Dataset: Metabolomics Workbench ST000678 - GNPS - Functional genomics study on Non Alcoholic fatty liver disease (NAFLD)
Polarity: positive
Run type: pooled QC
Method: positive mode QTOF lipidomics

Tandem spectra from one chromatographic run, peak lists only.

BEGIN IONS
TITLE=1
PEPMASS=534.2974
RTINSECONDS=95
104.1069 45
184.0715 50
454.3940 8
475.2208 172
478.2589 16
478.2743 5
489.2325 11
517.2255 6
517.3395 8
534.2958 999
END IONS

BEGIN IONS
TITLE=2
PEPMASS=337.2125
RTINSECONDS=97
59.0627 999
84.0876 12
171.1401 16
201.0426 16
216.9559 14
254.1611 11
277.2003 24
279.0897 85
320.2889 28
337.2125 658
END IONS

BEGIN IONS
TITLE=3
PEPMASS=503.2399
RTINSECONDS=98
59.0639 210
71.0858 41
81.0433 58
88.1142 139
97.0775 79
105.0698 361
119.0471 105
119.0548 35
119.0866 260
122.0716 772
126.0336 72
133.0621 56
165.0880 62
219.1798 48
292.2413 302
293.0919 82
359.2076 293
360.2064 213
369.1531 31
382.2774 439
382.3014 47
383.1523 126
383.1886 299
444.2849 234
486.2763 106
486.3517 999
END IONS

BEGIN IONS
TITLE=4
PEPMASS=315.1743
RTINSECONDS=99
57.0753 14
59.0636 70
65.0367 13
72.0809 37
88.1136 15
89.1194 15
91.0553 153
115.0520 84
117.0691 999
121.0987 13
172.0982 18
176.9538 11
193.1031 33
195.1113 17
213.1187 23
214.0841 52
214.1244 17
241.1882 19
252.2289 25
256.1241 25
256.9683 38
280.2321 30
297.2689 27
298.1688 21
298.2364 21
298.2511 62
298.2665 14
315.1769 886
END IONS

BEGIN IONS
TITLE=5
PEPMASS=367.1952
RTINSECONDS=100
59.0620 28
72.0476 8
88.0767 9
88.1129 539
89.0774 7
89.1169 151
102.0914 10
119.0173 10
191.0359 31
191.1438 7
209.1585 7
219.1412 22
223.1691 29
231.0652 11
237.1475 111
255.1539 47
255.1702 8
279.1464 18
279.1680 8
280.1062 12
301.1361 21
308.1521 9
322.3059 42
367.1947 999
END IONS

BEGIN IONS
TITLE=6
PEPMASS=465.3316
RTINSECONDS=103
59.0641 253
60.0679 6
74.0984 6
171.1370 16
186.9912 13
209.0688 24
220.1191 14
235.1438 50
279.1572 12
301.1328 31
301.1519 12
313.1247 8
315.1496 13
405.1978 67
407.1772 14
448.2817 46
465.3329 999
END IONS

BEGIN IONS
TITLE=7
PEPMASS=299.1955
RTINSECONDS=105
59.0622 22
96.9489 31
102.0948 9
114.0527 11
130.9383 149
150.0237 14
151.0286 23
152.0287 20
153.0110 16
154.0858 12
155.0852 17
156.1035 20
187.0004 208
197.0883 16
198.1082 26
212.1355 20
215.1366 8
239.1381 19
240.1230 11
243.0603 84
256.9650 9
269.1844 9
281.1795 39
281.2452 28
281.2755 9
282.2524 13
282.2783 71
299.1947 999
END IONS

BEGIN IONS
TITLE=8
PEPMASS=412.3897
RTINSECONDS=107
59.0622 850
88.1096 51
95.0530 80
100.1145 110
155.0816 34
200.1344 116
293.1747 999
293.1918 814
294.1849 141
329.1452 149
352.2107 514
352.2234 154
377.2193 213
394.3704 109
395.2630 218
395.3899 55
END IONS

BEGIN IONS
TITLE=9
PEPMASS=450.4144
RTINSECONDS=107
59.0630 71
71.0846 22
85.0269 24
88.1116 571
95.0881 34
127.1134 50
141.1312 47
147.0768 21
149.0209 104
157.0564 11
184.0722 24
201.0480 38
229.2005 53
291.2112 30
294.1933 30
295.1916 61
307.1142 147
308.1579 15
349.2024 16
379.2960 17
390.2357 70
415.3181 81
432.3570 73
433.1395 55
433.2183 147
433.2538 220
433.3613 73
450.4156 999
END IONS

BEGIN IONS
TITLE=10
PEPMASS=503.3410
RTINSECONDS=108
59.0625 13
88.1105 7
122.0719 210
126.0431 8
194.9980 11
301.1407 6
340.2924 18
343.1925 13
382.2762 293
399.2005 14
442.2430 22
443.0656 11
443.2229 50
444.2563 6
444.2711 26
459.1783 22
459.2544 21
460.2521 184
468.2614 19
485.2150 12
486.3006 12
486.3395 8
486.3676 27
503.3339 999
END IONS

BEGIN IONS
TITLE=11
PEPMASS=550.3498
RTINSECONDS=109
59.0627 36
119.0845 287
124.9986 23
133.0655 53
135.0803 36
149.0239 17
184.0725 579
235.1453 64
237.1616 156
254.2534 38
272.2571 178
279.1198 29
297.1310 50
309.1357 104
395.1928 39
413.1825 40
413.2004 20
435.1706 20
437.1982 20
491.2457 75
515.3140 31
533.2863 999
END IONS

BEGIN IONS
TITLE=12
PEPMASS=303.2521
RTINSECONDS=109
57.0712 18
59.0605 19
60.0469 56
61.0485 15
69.0766 11
81.0701 31
82.0733 11
109.1057 17
138.9671 15
211.2144 37
229.2112 34
255.2875 202
261.1550 15
267.2910 137
268.2714 31
285.2364 88
285.2984 999
286.2491 32
END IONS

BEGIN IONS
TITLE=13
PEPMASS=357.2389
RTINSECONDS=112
59.0623 22
269.2816 31
294.2529 24
316.1830 25
339.2429 17
339.3091 9
340.3454 61
357.2425 999
END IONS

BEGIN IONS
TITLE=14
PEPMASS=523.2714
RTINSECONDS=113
59.0630 149
104.1074 23
124.9990 8
184.0726 109
185.0761 31
235.1476 10
463.3050 7
505.3507 59
521.6247 13
521.7082 8
523.2708 999
END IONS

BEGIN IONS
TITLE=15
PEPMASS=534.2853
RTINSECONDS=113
104.1080 42
105.0700 24
105.1114 19
119.0465 14
119.0856 207
133.0612 26
146.9798 15
223.1454 10
249.1126 25
261.1118 11
263.1268 68
293.1040 22
307.1160 13
327.2938 11
328.3017 19
329.2955 16
383.1811 45
397.0379 10
397.1349 15
397.1595 12
397.2003 47
460.1681 11
473.2792 17
474.2691 134
475.2683 434
517.2540 999
END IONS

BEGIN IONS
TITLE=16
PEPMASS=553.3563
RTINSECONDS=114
59.0627 8
88.1132 43
122.0706 167
126.0322 9
126.0410 5
235.1420 8
371.2265 5
412.2992 5
432.2914 188
471.3577 6
493.2154 10
495.2420 6
532.3428 12
551.5927 16
553.3548 999
END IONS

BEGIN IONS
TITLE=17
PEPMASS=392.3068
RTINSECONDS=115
71.0859 28
84.0788 38
102.1305 25
111.0815 17
113.1311 57
114.0931 18
121.0294 90
149.0213 999
150.0251 314
167.0349 138
168.0399 117
184.0834 45
205.0844 35
205.1046 35
237.1593 25
262.1777 277
264.1855 40
271.9418 27
276.1880 116
279.1578 289
280.1638 82
309.1653 202
332.1436 30
332.1822 60
357.2646 62
374.3071 143
375.2777 143
375.3105 32
END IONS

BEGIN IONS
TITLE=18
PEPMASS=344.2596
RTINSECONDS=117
95.0846 23
98.9855 76
152.0586 34
153.0722 30
164.0767 17
174.9922 83
208.0866 17
215.0206 23
228.0971 16
233.0294 34
235.2063 15
240.2673 72
250.9983 83
251.0464 28
298.2536 36
302.1446 22
303.1540 36
303.2207 39
309.2080 26
309.2717 34
327.0116 192
327.0790 999
327.1911 38
327.2081 42
327.2366 20
327.2549 20
327.2981 15
344.2610 730
END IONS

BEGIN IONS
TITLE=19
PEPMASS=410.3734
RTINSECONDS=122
58.8872 13
59.0624 427
121.0999 9
127.0830 21
132.1363 69
150.0297 33
181.1203 39
279.1531 7
309.2059 22
351.2544 31
352.3318 15
369.1999 24
369.2216 24
375.2601 112
393.2874 16
393.3686 16
410.3770 999
END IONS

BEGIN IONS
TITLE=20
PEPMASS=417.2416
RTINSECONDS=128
81.0707 10
84.0822 10
123.1185 12
175.1466 10
259.2254 23
335.1268 50
354.3456 72
381.3134 21
399.1989 22
399.3212 68
417.2402 999
END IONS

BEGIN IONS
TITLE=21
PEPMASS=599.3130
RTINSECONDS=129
69.0469 56
111.0929 19
119.0849 127
133.0633 20
133.0739 6
135.0792 6
163.1127 9
219.1682 11
219.1822 19
235.1490 13
243.1076 13
263.1223 33
263.1346 8
279.1205 12
307.1045 23
397.1903 37
397.2101 9
411.1724 35
470.2332 15
531.2733 577
581.4865 25
582.2414 109
599.3105 999
END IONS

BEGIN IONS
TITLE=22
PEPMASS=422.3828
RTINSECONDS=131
59.0642 15
71.0870 50
84.0838 15
88.1189 11
89.0585 19
123.0775 13
127.1140 25
133.0839 45
141.0913 19
149.0225 294
151.1015 15
195.1234 145
224.1482 18
239.1579 6
255.2293 58
261.1400 75
303.2211 14
319.1913 22
377.3199 168
386.3822 24
405.2668 147
405.3292 40
405.3641 12
422.3839 999
END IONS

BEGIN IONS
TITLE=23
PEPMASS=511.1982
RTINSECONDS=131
104.1087 24
105.1109 6
124.9971 6
184.0712 127
185.0710 28
293.1918 19
325.2313 15
328.2942 5
451.1855 21
455.1307 216
476.2422 12
493.3488 125
494.2402 22
511.1992 999
END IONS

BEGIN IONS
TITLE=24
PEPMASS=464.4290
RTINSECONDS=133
88.1125 662
95.0868 44
145.0973 19
171.1368 199
191.9918 30
207.9835 23
282.0633 27
292.2988 73
303.2159 51
303.2318 123
310.3074 38
310.3140 19
321.2630 29
343.0099 20
423.2901 22
429.2157 67
447.0995 45
447.2562 34
447.2985 51
447.3215 45
447.3427 34
464.4288 999
END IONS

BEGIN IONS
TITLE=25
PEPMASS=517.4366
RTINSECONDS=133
59.0628 264
122.0701 78
238.1566 24
239.0983 55
301.1460 47
353.2380 14
369.1729 66
375.0806 22
377.2034 30
396.2834 23
396.2964 38
397.1844 89
397.2022 56
401.2696 54
420.3668 39
457.1562 41
457.2075 16
457.2601 90
457.3041 68
458.2886 16
459.2112 18
461.1908 16
479.3002 17
482.3673 34
482.4169 59
500.3097 26
500.3679 66
517.4333 999
END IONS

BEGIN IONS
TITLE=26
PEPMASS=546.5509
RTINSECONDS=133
59.0650 28
85.1006 28
88.1162 58
104.1072 52
121.0661 27
133.0847 119
146.9806 150
170.1259 24
184.0757 112
209.1158 62
211.1279 27
221.1402 83
245.1898 29
247.2011 52
265.1622 30
267.1286 30
291.2309 179
335.2592 113
341.3074 293
403.2334 145
443.2593 39
449.3855 26
486.2179 54
487.2778 999
511.4100 56
529.3523 52
529.3719 260
529.3906 390
END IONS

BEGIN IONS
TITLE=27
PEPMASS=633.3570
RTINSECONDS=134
102.1278 54
103.0854 17
261.0438 24
295.1933 25
355.2823 112
377.1279 46
377.2019 45
531.2709 18
551.4293 42
573.3484 180
573.4171 999
574.3376 12
574.4174 15
591.4333 23
592.3930 19
END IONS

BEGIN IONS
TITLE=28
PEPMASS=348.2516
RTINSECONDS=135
57.0719 9
81.0688 18
85.0627 8
98.9823 41
101.0565 12
113.0642 58
123.1184 14
136.0588 40
176.9846 33
213.1278 18
235.1512 47
239.2326 38
239.2493 12
252.9927 13
253.0049 20
263.2336 27
307.2160 65
313.2677 162
331.0056 66
331.1417 15
331.2175 22
331.2406 22
331.2783 103
331.2953 124
348.2511 999
END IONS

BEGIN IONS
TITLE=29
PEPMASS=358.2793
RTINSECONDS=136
59.0625 18
69.0806 7
83.0881 9
95.0833 8
97.1019 7
116.0555 14
152.0572 11
157.1227 7
215.0285 17
229.0381 22
254.2813 84
256.9655 16
256.9739 15
295.2456 13
299.1841 11
312.2727 107
317.0090 8
317.1870 24
317.2478 8
323.2617 8
323.2706 13
340.3201 12
340.3575 8
341.0921 320
341.1762 24
341.2422 65
341.3302 8
358.2761 999
END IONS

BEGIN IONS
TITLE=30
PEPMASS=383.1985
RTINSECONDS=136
83.0489 10
104.9910 8
119.0847 67
131.0888 6
147.0756 8
147.1193 13
159.0185 9
161.1269 7
161.1340 5
163.1487 10
170.1118 6
175.1050 16
211.0496 17
247.2448 13
249.1436 5
267.1152 8
282.2134 9
283.1467 7
295.2050 6
301.1411 219
301.2103 128
323.1799 19
327.1313 15
365.2339 6
365.3069 6
383.1994 999
END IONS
